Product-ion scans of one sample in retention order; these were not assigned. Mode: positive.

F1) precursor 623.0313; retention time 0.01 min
243.946 14
248.983 12
271.932 12
287.942 12
289.941 15
332.952 12
353.958 22
358.904 14
393.964 16
413.974 13
455.990 17
463.230 13
475.991 24
476.050 12
476.997 15
477.986 22
478.077 14
484.873 12
540.006 100
558.013 19
587.940 16
623.036 66

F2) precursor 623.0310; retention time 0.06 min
122.987 16
246.925 11
247.924 16
250.905 14
260.318 14
268.991 16
287.948 11
331.957 21
371.971 12
374.983 14
413.982 24
415.980 18
416.957 19
416.998 14
455.980 23
457.985 20
476.002 30
477.986 23
540.007 77
558.013 15
602.013 12
623.034 100

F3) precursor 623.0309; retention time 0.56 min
212.113 13
247.934 12
267.958 12
284.126 15
289.953 12
331.948 26
332.998 12
352.958 16
393.965 24
410.109 14
413.980 25
415.969 30
455.980 21
457.998 16
475.997 19
477.990 27
540.005 100
541.011 12
558.014 48
621.352 12
621.530 13
623.035 84

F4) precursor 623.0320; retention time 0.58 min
129.102 15
150.035 14
230.928 14
250.842 15
287.228 15
289.943 19
309.951 15
331.952 21
333.956 24
351.962 15
373.960 14
393.971 13
413.977 27
415.969 31
455.990 15
475.990 26
477.986 33
520.001 14
540.006 89
541.007 21
558.019 33
623.031 100

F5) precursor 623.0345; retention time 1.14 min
123.009 12
207.984 11
248.916 12
290.986 11
298.817 14
329.963 14
349.964 14
351.960 12
393.970 24
394.039 11
413.974 32
415.972 32
455.988 21
475.992 25
477.992 51
494.005 12
528.335 12
540.006 100
541.018 11
558.018 24
621.506 11
623.032 99

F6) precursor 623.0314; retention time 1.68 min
182.973 9
251.150 11
272.943 13
290.925 14
331.949 16
332.961 12
351.960 9
353.976 12
373.956 10
393.975 25
414.068 10
415.970 16
455.987 12
457.977 13
474.009 9
475.984 13
477.988 25
478.996 12
540.006 74
558.015 28
573.469 11
623.027 100

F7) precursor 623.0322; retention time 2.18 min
272.944 10
289.947 21
309.957 11
331.953 12
333.960 11
345.993 10
351.961 19
353.950 13
373.956 10
393.971 25
394.071 10
413.977 26
415.978 12
455.986 14
476.008 27
477.987 15
540.009 59
541.010 25
555.927 10
558.018 17
559.023 18
623.032 100

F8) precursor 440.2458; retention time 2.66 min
84.081 13
129.101 9
130.084 9
179.089 18
189.087 15
200.133 9
212.095 12
227.113 10
228.969 12
233.069 100
234.068 11
234.095 14
251.068 9
314.977 10
325.026 11
327.201 14
328.173 9
365.118 10
376.887 10
378.139 10
401.289 10
411.245 10

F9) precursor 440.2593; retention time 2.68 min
140.093 10
143.085 9
145.068 9
150.017 11
156.079 8
159.116 10
164.928 8
169.136 8
180.109 10
185.988 9
201.040 8
213.089 8
233.069 100
234.071 14
239.144 9
245.107 9
270.911 9
272.907 9
277.051 8
312.976 11
323.136 9
404.881 9

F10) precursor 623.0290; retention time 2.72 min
209.967 13
229.984 16
267.939 14
274.933 13
287.987 13
290.011 15
393.964 35
396.181 13
399.059 15
413.978 14
416.958 14
444.890 13
455.988 28
477.984 19
478.987 14
494.021 20
496.001 14
498.156 13
540.004 73
540.073 13
621.432 14
623.032 100

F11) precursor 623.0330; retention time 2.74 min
171.073 16
194.083 16
245.976 16
269.937 16
270.947 17
311.940 16
331.952 28
339.149 17
356.982 16
362.975 16
393.970 51
413.976 27
415.967 24
422.798 16
477.987 43
478.979 18
499.016 24
540.008 100
540.086 18
541.006 26
558.022 32
623.030 91

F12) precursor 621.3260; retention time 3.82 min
111.999 17
120.081 31
204.978 14
228.981 14
230.107 14
258.141 23
320.123 51
329.965 17
333.949 15
351.965 23
393.971 17
405.210 25
413.983 14
426.135 14
433.207 16
455.986 35
464.982 15
475.998 16
477.990 22
540.007 100
541.017 15
558.021 24

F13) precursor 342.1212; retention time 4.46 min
94.066 13
113.003 12
136.048 12
146.025 13
161.096 13
170.058 12
172.166 13
182.082 29
183.092 25
197.067 13
198.077 15
207.062 14
210.076 48
211.087 100
212.121 14
224.095 12
225.117 15
237.061 12
261.018 15
310.152 12
323.126 14
342.123 31

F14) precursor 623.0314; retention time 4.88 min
125.988 19
164.927 21
186.966 19
250.968 17
281.222 17
308.949 21
308.998 19
309.952 18
331.958 22
353.954 17
393.968 33
399.194 19
400.943 19
413.989 19
455.982 25
475.995 28
478.986 18
540.007 47
542.973 18
558.016 25
594.417 17
623.033 100

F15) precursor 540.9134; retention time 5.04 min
121.026 12
153.000 21
177.028 12
181.069 12
200.955 15
202.953 18
209.058 13
210.067 32
211.069 11
274.030 14
352.947 74
353.950 41
354.945 100
355.950 17
379.034 85
380.036 37
381.031 76
382.034 23
444.917 18
446.916 19
538.916 27
540.913 44

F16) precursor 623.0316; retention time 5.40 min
192.958 12
231.119 14
254.045 12
288.989 13
291.940 12
334.276 11
353.948 20
354.976 13
383.142 13
455.983 23
475.998 27
477.992 45
538.444 13
540.008 81
541.018 19
558.011 31
575.419 12
588.727 12
597.184 12
608.639 12
621.429 13
623.030 100

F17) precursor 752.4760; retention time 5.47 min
136.066 5
163.207 4
166.995 4
171.809 3
176.004 3
264.184 5
266.151 100
267.154 31
267.311 4
268.154 6
279.000 4
283.146 5
284.162 11
295.124 3
356.814 4
366.278 4
393.736 4
410.654 6
435.768 4
460.867 4
509.320 10
605.906 4

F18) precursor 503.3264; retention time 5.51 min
145.077 4
151.071 4
162.050 5
177.054 4
197.077 4
221.117 4
233.132 4
238.901 4
241.069 4
244.170 100
245.174 22
259.180 5
260.106 4
260.164 49
261.169 16
272.927 4
282.894 6
312.878 4
327.035 4
336.037 5
355.927 5
408.995 4

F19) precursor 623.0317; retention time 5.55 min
186.966 14
227.974 15
292.922 14
298.178 15
309.942 13
351.960 17
352.947 13
364.943 13
371.963 24
391.974 13
392.025 15
393.969 17
413.985 19
415.965 22
471.999 15
475.992 29
477.985 25
540.007 66
541.022 16
542.014 14
621.416 100
623.030 86

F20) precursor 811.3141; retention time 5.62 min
265.080 4
275.079 4
367.131 3
383.999 3
409.165 13
410.162 4
415.964 3
419.173 3
424.325 3
425.137 100
425.316 3
425.886 4
426.140 26
426.208 3
426.448 3
427.137 25
428.183 3
483.107 3
529.240 3
642.207 3
687.074 3
729.061 3

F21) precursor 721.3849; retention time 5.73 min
157.990 14
162.059 28
239.233 14
268.121 14
285.039 13
307.156 17
313.272 15
335.105 24
336.109 18
347.933 17
353.203 22
378.990 20
409.160 100
410.167 51
410.343 17
439.231 16
444.282 17
468.060 15
577.518 29
578.526 33
591.107 16
659.015 14

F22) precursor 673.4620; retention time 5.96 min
72.934 8
117.090 8
157.099 9
158.983 8
173.094 12
175.142 11
197.077 7
241.060 9
247.838 8
287.720 8
317.204 7
328.198 9
337.238 13
341.206 77
342.205 37
342.334 10
343.212 13
357.205 16
359.218 100
360.221 33
361.212 10
376.205 10

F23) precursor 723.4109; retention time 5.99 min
97.113 11
189.021 9
243.132 11
260.209 11
275.188 9
325.208 10
336.201 9
337.109 11
337.235 38
339.233 9
341.327 11
342.205 22
351.132 10
391.128 15
408.260 11
409.170 100
410.173 53
433.248 10
453.184 12
553.211 9
608.604 11
677.005 11

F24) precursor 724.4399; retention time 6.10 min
291.688 3
294.210 2
302.253 2
309.277 3
310.281 2
311.304 4
313.359 3
314.208 2
317.763 2
380.404 3
399.837 3
414.388 3
437.194 100
437.247 4
437.437 2
438.195 24
439.201 14
453.174 3
477.096 2
626.376 2
667.086 3

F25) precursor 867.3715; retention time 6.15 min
164.933 8
247.044 8
281.873 7
288.222 8
437.185 14
438.204 8
439.197 9
452.143 7
453.165 100
454.168 12
455.172 9
476.848 8
505.203 8
605.549 12
627.038 8
644.041 8
695.308 9
704.326 7
743.402 8
774.876 10
787.064 8
814.985 10

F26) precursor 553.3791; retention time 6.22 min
108.108 3
119.086 3
149.133 3
153.869 3
159.065 5
160.068 2
167.830 3
172.830 3
174.057 2
187.088 2
197.066 2
229.197 3
270.184 37
271.191 10
272.201 15
273.206 5
284.200 100
284.988 3
285.204 16
285.251 6
286.238 3
438.194 2

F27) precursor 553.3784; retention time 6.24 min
159.067 4
270.186 32
271.191 6
272.200 25
273.201 5
284.201 100
285.204 19
286.210 3
287.127 2

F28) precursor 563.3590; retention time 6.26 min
130.994 17
162.028 14
175.145 15
183.794 11
200.933 11
205.011 9
207.096 9
218.136 10
268.750 10
272.198 15
285.069 11
292.168 89
293.168 15
294.184 100
295.189 20
295.985 9
311.017 10
312.191 13
335.205 10
379.040 10
434.759 13
543.501 12

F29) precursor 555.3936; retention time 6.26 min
96.031 3
112.113 3
172.075 4
173.080 4
240.233 4
254.260 3
264.071 3
264.304 3
270.186 30
271.188 10
272.201 51
273.203 9
274.209 3
279.279 3
284.201 100
285.206 22
286.173 6
286.209 6
288.195 12
438.198 4
480.937 4
535.021 4

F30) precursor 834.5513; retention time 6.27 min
112.011 3
164.941 3
184.114 3
204.826 3
215.134 3
220.066 3
234.905 3
263.245 3
272.198 8
292.168 38
293.173 5
294.182 100
295.187 22
296.180 3
300.093 3
310.177 6
312.194 8
333.176 3
341.041 3
495.240 3
565.368 4
566.422 3

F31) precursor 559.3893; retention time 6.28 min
133.068 7
139.846 6
184.071 7
185.090 7
236.229 6
250.892 8
270.187 50
271.185 13
272.201 76
273.203 24
284.206 10
286.215 8
288.196 100
289.200 22
290.195 11
292.076 7
292.164 14
294.187 13
333.023 7
375.203 7
425.103 7
438.203 7

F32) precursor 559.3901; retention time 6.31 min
132.936 9
142.950 10
151.076 10
159.074 9
217.104 9
220.123 11
260.148 9
260.171 10
270.186 61
271.199 10
272.199 67
273.203 30
288.196 100
289.199 27
292.190 12
294.193 8
311.133 9
334.182 11
342.842 10
358.155 13
400.020 10
542.381 9

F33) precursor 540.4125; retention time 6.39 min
131.003 9
142.947 8
220.143 8
252.807 11
270.182 84
271.121 9
271.187 10
272.201 100
272.799 8
273.213 15
298.161 8
301.203 11
305.896 10
312.779 8
335.210 9
337.244 12
354.923 9
417.229 12
431.049 9
433.947 8
447.031 10
485.236 12

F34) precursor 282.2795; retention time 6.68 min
128.968 6
144.043 6
146.068 6
158.062 9
159.069 19
161.079 6
166.067 6
168.080 16
170.055 6
172.076 22
173.077 6
177.042 9
183.069 7
184.044 6
184.076 100
185.084 50
186.088 25
187.094 6
198.091 14
199.095 10
201.144 6
244.896 7

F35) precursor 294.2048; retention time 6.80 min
75.986 10
117.062 17
118.919 10
144.083 11
158.063 17
159.070 47
160.041 10
167.074 10
168.086 11
171.068 11
172.076 33
183.068 51
184.076 100
195.048 13
196.073 48
196.113 11
197.086 28
198.091 25
210.091 99
211.094 56
224.107 25
225.111 11

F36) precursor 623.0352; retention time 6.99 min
125.990 19
133.085 17
254.920 20
290.931 22
322.266 19
327.338 37
341.302 20
341.394 17
346.215 18
373.826 19
393.966 29
395.981 19
413.974 21
455.997 39
458.000 29
476.001 27
477.989 45
478.991 18
540.006 100
541.008 27
558.017 27
623.031 86

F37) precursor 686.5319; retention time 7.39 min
95.091 4
133.082 4
243.095 5
279.236 4
305.093 4
316.086 4
319.225 28
320.231 8
333.244 4
377.246 4
387.198 4
389.317 8
389.922 4
390.299 100
390.358 4
391.299 27
391.347 4
392.300 9
395.274 5
395.453 4
549.286 4
653.417 4

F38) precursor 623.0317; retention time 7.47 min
103.904 15
125.997 20
153.091 17
159.079 17
184.074 17
186.961 16
274.931 17
287.950 16
319.224 23
320.226 24
326.249 15
327.997 19
393.970 16
413.983 16
415.981 39
475.991 33
477.994 24
540.005 100
558.022 35
582.916 20
619.669 17
623.031 84

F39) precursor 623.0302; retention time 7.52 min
120.105 16
168.973 16
183.952 18
206.973 23
242.280 16
250.902 25
319.227 79
329.958 17
333.947 20
354.908 17
390.205 19
413.980 45
455.975 25
472.759 16
475.995 19
477.987 23
481.316 16
540.010 96
558.019 35
565.209 26
621.270 19
623.032 100

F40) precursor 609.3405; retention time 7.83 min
80.025 8
98.981 6
133.082 7
162.071 7
184.071 7
185.076 9
192.111 6
229.152 7
231.176 7
256.818 7
321.241 8
339.300 8
341.304 7
349.061 7
367.195 7
367.283 6
401.345 8
425.210 7
425.271 7
467.382 7
539.002 7
609.341 100

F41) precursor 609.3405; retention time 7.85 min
150.998 8
177.102 10
184.079 7
198.167 7
207.094 8
308.163 7
330.200 7
343.218 7
350.157 8
351.032 7
373.196 7
403.291 7
428.960 7
459.324 12
467.376 8
511.348 8
539.385 8
550.979 8
565.330 8
607.319 7
607.394 7
609.338 100

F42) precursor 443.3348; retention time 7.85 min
95.087 18
109.104 11
115.965 10
142.945 9
176.991 9
186.852 9
234.144 9
242.181 11
261.191 8
284.269 9
285.878 7
301.279 9
313.297 8
324.213 7
341.327 9
347.214 8
368.331 10
400.239 7
401.672 8
440.407 16
441.388 9
443.334 100

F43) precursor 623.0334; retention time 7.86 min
122.019 36
125.995 33
169.118 35
171.031 32
221.934 30
287.941 30
311.944 28
319.264 29
321.239 95
322.259 41
395.038 32
413.978 30
425.865 31
457.213 29
475.991 49
482.399 31
540.003 98
545.412 29
558.016 44
559.428 30
619.440 41
623.036 100

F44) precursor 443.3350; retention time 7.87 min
84.080 12
98.101 14
102.093 11
117.096 13
183.037 12
189.138 13
198.962 11
205.196 10
249.836 11
269.138 16
283.262 18
300.152 11
300.279 11
314.142 14
340.327 15
340.795 12
342.202 10
343.104 11
403.028 12
425.328 10
441.379 15
443.330 100

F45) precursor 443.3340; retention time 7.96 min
83.086 18
142.131 11
181.949 11
184.949 12
191.035 10
200.955 12
213.086 11
221.232 11
226.248 12
255.116 11
282.290 19
283.262 9
283.286 12
299.690 14
342.326 12
353.180 10
357.226 9
378.162 11
387.289 12
399.229 11
441.362 11
443.332 100

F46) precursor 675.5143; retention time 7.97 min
95.017 7
96.886 8
109.098 10
183.139 7
184.074 8
245.098 7
248.160 7
319.225 10
321.240 100
321.769 7
322.243 18
323.251 7
323.347 8
327.302 7
345.242 8
377.267 37
378.185 7
378.276 9
386.155 8
401.261 8
457.289 7
468.980 8

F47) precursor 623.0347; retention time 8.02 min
124.041 21
213.136 25
243.172 20
246.919 20
264.266 34
269.931 22
272.931 22
288.196 20
292.011 24
311.172 29
336.975 19
337.274 22
351.964 20
393.972 22
394.039 25
413.980 21
475.994 22
477.985 30
483.920 26
540.007 56
620.440 21
623.036 100

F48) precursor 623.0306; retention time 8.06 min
97.104 27
186.966 27
212.916 27
264.273 34
267.949 28
289.954 36
292.943 53
295.176 27
307.944 29
349.962 37
393.976 28
455.981 35
457.979 29
476.002 34
477.987 45
540.006 96
541.005 38
558.018 51
620.456 30
621.429 37
621.521 30
623.033 100

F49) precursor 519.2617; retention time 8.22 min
118.090 11
141.130 7
177.079 7
251.057 8
253.064 7
288.081 8
307.106 13
308.126 7
317.010 9
324.285 7
326.146 12
330.212 9
335.241 8
363.163 12
364.175 7
394.044 7
420.235 10
471.318 7
485.754 8
516.337 7
517.329 7
519.261 100

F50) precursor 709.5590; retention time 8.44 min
69.977 3
95.091 3
120.967 5
184.077 6
186.084 3
210.062 3
229.152 3
273.746 3
275.201 3
337.197 3
348.693 3
351.307 3
353.267 100
353.350 3
354.271 27
379.282 99
379.370 3
380.285 13
381.292 6
394.185 3
611.467 3
667.426 3

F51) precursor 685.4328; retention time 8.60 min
101.091 20
103.041 15
118.098 16
127.041 12
133.082 13
175.145 18
178.127 13
199.215 14
311.171 13
325.218 14
326.218 18
329.236 16
329.265 14
331.226 14
343.166 13
354.260 26
379.282 12
484.409 12
548.527 13
640.409 12
683.362 12
685.433 100

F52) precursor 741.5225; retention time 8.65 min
81.074 13
95.089 12
120.966 21
164.008 73
165.010 12
184.074 40
239.242 12
337.273 12
339.294 12
379.282 15
578.519 26
579.520 16
599.504 45
600.508 30
601.526 21
603.536 100
604.539 42
683.505 16
697.472 14
698.469 16
739.508 13
741.524 19

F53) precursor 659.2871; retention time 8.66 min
93.068 9
142.022 11
158.908 9
173.947 9
209.187 7
229.143 8
255.062 8
279.189 9
281.279 9
302.159 11
303.103 9
391.164 9
431.504 7
443.290 8
528.183 7
551.319 7
582.243 9
583.231 7
615.622 8
641.310 8
656.311 9
659.287 100

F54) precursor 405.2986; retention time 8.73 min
89.897 25
111.031 37
121.064 100
134.833 37
145.099 25
156.092 19
182.087 29
182.108 52
184.072 19
185.079 27
191.186 42
217.131 24
231.966 28
246.239 24
262.246 29
265.168 25
279.156 29
283.856 37
293.191 28
301.124 37
308.220 20
335.255 40

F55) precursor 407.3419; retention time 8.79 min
105.072 8
120.083 7
125.099 7
131.005 6
140.979 7
179.004 6
182.059 6
182.083 7
183.085 7
184.072 6
185.013 9
189.005 6
196.098 7
215.102 6
231.947 6
239.061 5
264.269 8
314.177 7
335.848 6
405.261 5
405.453 6
407.341 100

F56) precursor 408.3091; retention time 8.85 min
130.988 34
132.993 38
145.020 36
156.995 50
167.041 42
174.990 40
178.123 37
182.083 35
184.073 100
184.990 37
192.130 66
195.091 99
202.186 39
206.085 35
206.151 36
250.177 80
251.195 35
264.267 72
294.875 48
316.228 81
331.209 37
375.747 40

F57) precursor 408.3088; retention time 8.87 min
94.023 54
95.032 54
108.040 82
122.058 55
124.999 56
136.073 73
164.107 58
166.091 53
169.089 58
171.036 56
178.117 55
182.082 100
185.006 53
194.146 52
206.111 47
206.154 81
221.194 53
247.181 56
250.178 91
264.269 53
273.976 60
309.022 50

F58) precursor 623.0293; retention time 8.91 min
105.910 22
121.101 20
167.998 21
184.062 24
190.974 23
199.125 32
235.097 20
264.269 67
268.989 25
283.283 22
319.218 19
399.221 20
414.984 20
455.990 35
476.000 20
477.993 26
490.879 21
505.463 19
540.008 76
558.026 47
605.352 19
623.027 100

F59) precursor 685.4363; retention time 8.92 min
109.098 7
177.118 10
184.072 17
186.075 6
193.087 7
195.100 7
205.196 7
230.128 9
255.034 8
255.145 6
314.209 6
339.288 6
359.209 8
407.377 8
473.313 11
496.277 12
547.481 11
549.482 6
552.384 7
609.394 6
640.409 6
685.437 100

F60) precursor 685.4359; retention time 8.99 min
85.001 9
89.060 8
94.026 8
129.104 9
136.071 8
251.201 9
265.135 9
331.006 8
343.299 8
353.281 13
355.261 8
368.346 8
433.298 9
483.364 8
497.279 10
544.800 9
547.469 12
548.490 8
553.328 14
608.364 9
667.543 8
685.435 100

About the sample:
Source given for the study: Homo sapiens
Mass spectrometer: maXis
Preparation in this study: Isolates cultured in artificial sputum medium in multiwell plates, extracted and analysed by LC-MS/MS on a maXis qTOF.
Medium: artificial sputum medium
Material: culture
Title: CF Strains ASM Media
